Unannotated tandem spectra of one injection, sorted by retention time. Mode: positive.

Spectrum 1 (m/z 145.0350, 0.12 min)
122.0189=100.0; 121.9659=16.0; 97.0076=6.8; 84.9596=33.5

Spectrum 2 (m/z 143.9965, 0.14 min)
122.0189=31.8; 121.9659=5.0; 120.9804=4.4; 120.0232=33.6; 102.9700=17.5
97.0075=10.8; 84.9596=100.0

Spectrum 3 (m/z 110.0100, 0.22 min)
106.0038=7.4; 105.0031=100.0; 101.0250=4.2; 100.0241=64.3; 87.9932=4.2
86.9926=53.3; 82.0137=18.5; 68.9823=32.4

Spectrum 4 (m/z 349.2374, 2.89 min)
349.2396=100.0; 313.2146=16.5; 295.2041=9.0; 207.2160=6.1; 195.1151=6.5
163.8997=8.6; 159.1163=15.2; 152.0704=7.2; 151.0842=6.8; 145.1008=11.7
122.9434=6.6; 95.0852=10.2; 89.9740=6.5; 81.0699=9.3; 58.9044=6.1
54.0075=5.0

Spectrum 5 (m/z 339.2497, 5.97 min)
339.2473=100.0; 321.2565=21.8; 112.8603=2.4; 95.2126=2.0; 90.5247=2.7
74.6991=1.7; 52.2394=1.7; 50.4498=1.7

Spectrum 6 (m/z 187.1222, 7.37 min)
187.1224=100.0; 145.1006=3.1; 122.9644=12.4; 88.0212=20.0

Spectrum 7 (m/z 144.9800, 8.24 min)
144.9821=4.7; 121.9658=100.0; 103.9553=15.2; 62.9293=19.1

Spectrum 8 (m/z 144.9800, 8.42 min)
144.9819=4.9; 121.9658=100.0; 103.9553=14.8; 62.9293=18.4

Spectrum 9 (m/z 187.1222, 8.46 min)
187.1223=100.0; 122.9638=6.2; 88.0213=7.4; 73.0593=1.2

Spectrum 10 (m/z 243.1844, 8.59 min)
243.1849=100.0; 184.8884=33.4; 72.9609=5.7

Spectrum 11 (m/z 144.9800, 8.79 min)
144.9817=4.2; 121.9658=100.0; 103.9553=14.1; 62.9293=20.2

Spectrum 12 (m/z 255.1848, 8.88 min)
255.1856=100.0; 240.1240=5.4; 159.8741=4.9; 99.9870=6.2

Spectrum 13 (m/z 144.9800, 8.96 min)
144.9820=5.0; 121.9659=100.0; 103.9553=14.6; 62.9293=21.8

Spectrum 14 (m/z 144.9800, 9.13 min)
144.9816=5.2; 121.9658=100.0; 103.9553=12.1; 62.9293=19.9

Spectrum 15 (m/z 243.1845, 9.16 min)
243.1846=100.0; 191.8294=3.7; 74.0459=3.6; 58.0244=3.9

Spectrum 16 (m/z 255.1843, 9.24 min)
255.1852=100.0; 106.9553=6.2

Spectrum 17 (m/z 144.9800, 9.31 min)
121.9658=100.0; 103.9553=13.6; 62.9293=19.6

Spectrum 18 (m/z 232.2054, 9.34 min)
232.2052=100.0; 174.1275=31.6

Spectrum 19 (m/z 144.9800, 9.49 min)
144.9818=4.6; 121.9658=100.0; 103.9553=13.8; 62.9293=21.4

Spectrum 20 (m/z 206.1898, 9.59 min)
206.1899=58.0; 184.0009=13.9; 165.9905=10.0; 133.9742=31.2; 116.9717=4.2
115.9637=100.0

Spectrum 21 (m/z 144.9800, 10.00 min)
144.9823=4.5; 121.9658=100.0; 103.9553=12.4; 62.9293=16.0

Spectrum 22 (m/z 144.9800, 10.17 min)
144.9820=4.1; 121.9658=100.0; 103.9553=12.5; 62.9293=22.5

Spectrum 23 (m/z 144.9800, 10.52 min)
144.9819=5.1; 121.9659=100.0; 103.9554=14.2; 62.9293=16.1

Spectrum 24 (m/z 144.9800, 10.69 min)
144.9819=4.8; 121.9658=100.0; 103.9553=16.3; 62.9293=18.0

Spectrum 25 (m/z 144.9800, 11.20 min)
144.9817=5.2; 121.9658=100.0; 103.9552=10.9; 62.9293=16.0

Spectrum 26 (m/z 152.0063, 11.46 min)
115.9638=13.8; 98.0073=16.8; 97.0090=27.4; 88.0041=100.0

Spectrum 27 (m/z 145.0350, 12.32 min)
122.0190=100.0; 121.9660=23.0; 97.0075=6.3; 84.9597=10.8; 62.9293=4.2

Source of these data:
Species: Rattus
Acquired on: Q Exactive
Preparation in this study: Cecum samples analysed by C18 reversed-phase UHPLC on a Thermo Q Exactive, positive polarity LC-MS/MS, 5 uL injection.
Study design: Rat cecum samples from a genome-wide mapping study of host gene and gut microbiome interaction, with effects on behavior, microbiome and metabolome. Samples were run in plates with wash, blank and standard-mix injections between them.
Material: cecum
Method: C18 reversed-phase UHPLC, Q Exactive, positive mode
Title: SEED - Rat Cecum
